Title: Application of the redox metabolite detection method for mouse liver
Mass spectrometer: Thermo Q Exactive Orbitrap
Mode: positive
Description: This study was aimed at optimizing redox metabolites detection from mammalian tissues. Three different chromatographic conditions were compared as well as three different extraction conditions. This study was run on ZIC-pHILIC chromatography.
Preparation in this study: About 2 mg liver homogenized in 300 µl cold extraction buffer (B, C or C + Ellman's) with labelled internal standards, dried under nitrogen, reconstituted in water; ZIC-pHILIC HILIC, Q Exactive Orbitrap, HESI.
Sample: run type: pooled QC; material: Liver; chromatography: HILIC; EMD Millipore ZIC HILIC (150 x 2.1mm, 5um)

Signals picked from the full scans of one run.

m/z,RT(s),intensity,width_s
685.615,265,4.1e4,52
929.834,265,3.8e4,80
277.237,265,2.5e4,11
217.107,265,2.3e4,51
234.149,267,2.7e4,11
109.101,267,2.6e4,26
738.659,267,2.6e4,39
483.408,267,2.3e4,38
143.082,268,6.5e4,30
510.311,268,3.8e4,87
300.201,268,2.9e4,17
279.180,268,2.0e4,14
271.092,270,1.2e5,20
933.864,270,4.0e4,60
890.814,270,3.3e4,63
177.091,270,3.2e4,41
787.667,270,2.7e4,27
247.226,270,2.6e4,41
334.113,271,5.9e4,17
289.055,271,5.6e4,18
217.082,271,4.4e4,18
285.200,271,3.7e4,89
138.055,271,3.3e4,21
430.953,273,4.7e4,20
203.103,273,4.5e4,21
427.139,273,4.3e4,26
123.117,273,3.4e4,66
118.068,273,2.9e4,32
376.305,273,2.7e4,14
405.299,273,2.6e4,17
197.154,273,2.3e4,17
171.076,274,7.2e4,29
424.945,274,3.5e4,15
287.221,274,3.0e4,33
115.075,274,2.7e4,11
780.705,274,2.7e4,24
229.199,274,2.6e4,18
168.138,276,4.3e4,57
438.092,276,3.5e4,24
159.149,276,3.0e4,84
336.105,276,2.9e4,17
127.112,276,2.8e4,63
317.149,276,2.7e4,12
408.971,277,1.2e5,23
629.553,277,3.4e4,42
183.102,277,3.2e4,36
478.899,277,3.0e4,30
238.180,277,2.9e4,35
417.114,279,3.4e4,24
378.357,279,2.9e4,15
91.054,279,2.1e4,9
780.550,280,2.2e4,17
158.190,283,3.4e4,48
255.145,283,3.1e4,29
143.040,283,2.9e4,50
198.112,283,2.7e4,26
181.122,283,2.6e4,26
437.345,285,9.4e4,129
394.352,285,8.8e4,236
415.211,285,8.5e4,332
242.222,285,7.9e4,45
628.550,285,6.6e4,99
580.322,285,5.9e4,45
570.456,285,5.8e4,165
418.107,285,5.2e4,20
166.072,285,4.8e4,18
825.772,285,4.3e4,136
449.293,285,4.2e4,101
203.183,285,4.2e4,110
173.119,285,3.9e4,136
708.512,285,3.5e4,51
638.570,285,3.0e4,11
417.376,285,2.9e4,24
154.086,285,2.6e4,15
240.180,285,2.4e4,45
88.022,285,2.4e4,14
293.196,285,2.4e4,12
146.081,285,2.2e4,30
344.206,286,3.3e4,21
835.756,286,2.7e4,26
436.304,286,2.5e4,15
422.384,286,2.5e4,30
301.048,286,2.5e4,20
72.081,286,2.5e4,44
333.299,288,3.4e4,266
188.129,288,2.9e4,20
122.060,288,2.6e4,72
146.118,288,2.5e4,9
142.069,289,3.1e4,17
74.060,289,3.0e4,78
185.117,289,2.7e4,63
118.065,291,4.3e4,36
256.175,291,2.8e4,69
148.025,292,6.7e4,116
306.300,292,4.2e4,177
866.812,292,3.4e4,54
377.325,292,2.8e4,23
226.097,292,2.7e4,26
250.042,292,2.6e4,17
738.659,292,2.5e4,26
372.318,292,2.4e4,14
294.227,294,6.7e4,120
103.054,294,5.2e4,18
250.051,294,4.1e4,24
131.049,294,3.4e4,15
574.494,294,2.9e4,33
298.114,294,2.7e4,17
336.105,294,2.7e4,23
752.512,294,2.4e4,9
131.085,294,2.4e4,18
284.294,294,2.3e4,53
166.107,294,2.3e4,14
279.180,294,2.0e4,17
233.174,295,4.1e4,341
178.035,295,4.0e4,331
206.067,295,4.0e4,308
128.071,295,3.4e4,194
166.079,295,2.8e4,14
319.284,295,2.7e4,56
155.118,295,2.4e4,14
200.201,295,2.4e4,30
340.267,295,2.3e4,44
289.040,297,9.6e4,21
149.060,297,6.6e4,30
413.123,297,5.3e4,24
685.011,297,4.2e4,15
178.152,297,3.5e4,102
308.117,297,3.2e4,27
177.091,297,3.1e4,63
139.075,297,3.0e4,69
346.310,297,2.4e4,15
210.050,298,6.8e4,21
201.087,298,6.8e4,44
241.154,298,5.9e4,201
414.140,298,5.5e4,21
113.035,298,5.0e4,21
665.465,298,3.6e4,24
75.093,298,2.9e4,18
685.615,298,2.9e4,30
658.508,298,2.7e4,36
444.404,298,2.3e4,24
229.154,300,4.2e4,21
444.308,300,3.2e4,56
535.265,300,2.4e4,33
400.254,301,4.8e4,74
135.080,301,3.0e4,12
185.117,301,2.5e4,23
239.128,301,2.1e4,14
300.201,301,2.1e4,23
215.102,301,2.1e4,12
173.067,303,5.7e4,23
289.273,303,5.4e4,50
311.022,303,3.9e4,20
230.175,303,2.1e4,30
254.124,304,3.1e4,17
356.221,304,2.8e4,18
145.985,304,2.7e4,41
317.149,304,2.3e4,54
130.123,306,4.0e4,21
91.054,306,2.3e4,23
384.253,306,1.8e4,11
99.055,307,3.0e4,36
139.098,307,2.2e4,12
229.199,307,1.8e4,8
103.956,309,2.6e4,35
405.299,309,2.6e4,15
180.159,309,2.4e4,23
212.149,309,2.4e4,18
825.771,309,2.3e4,15
189.073,310,2.9e4,11
332.005,310,2.6e4,41
177.112,310,2.4e4,14
183.101,312,3.4e4,47
665.465,312,3.4e4,36
378.357,312,2.8e4,59
193.159,312,2.4e4,11
164.136,312,2.3e4,8
88.021,312,2.1e4,6
369.351,312,2.1e4,12
629.553,312,2.1e4,30
81.045,312,2.1e4,12
137.051,313,5.3e4,12
410.186,313,2.7e4,30
862.782,313,2.6e4,11
483.408,313,2.5e4,8
220.177,313,2.5e4,26
305.171,313,2.4e4,21
294.263,313,2.4e4,15
527.434,313,2.2e4,21
137.040,315,6.0e4,17
295.066,315,5.4e4,18
186.149,315,3.6e4,144
109.101,315,2.4e4,26
303.071,315,2.1e4,14
139.018,316,5.5e4,78
120.065,316,4.0e4,65
759.220,316,3.1e4,23
112.050,316,2.6e4,8
304.205,316,2.0e4,12
200.054,318,2.6e4,15
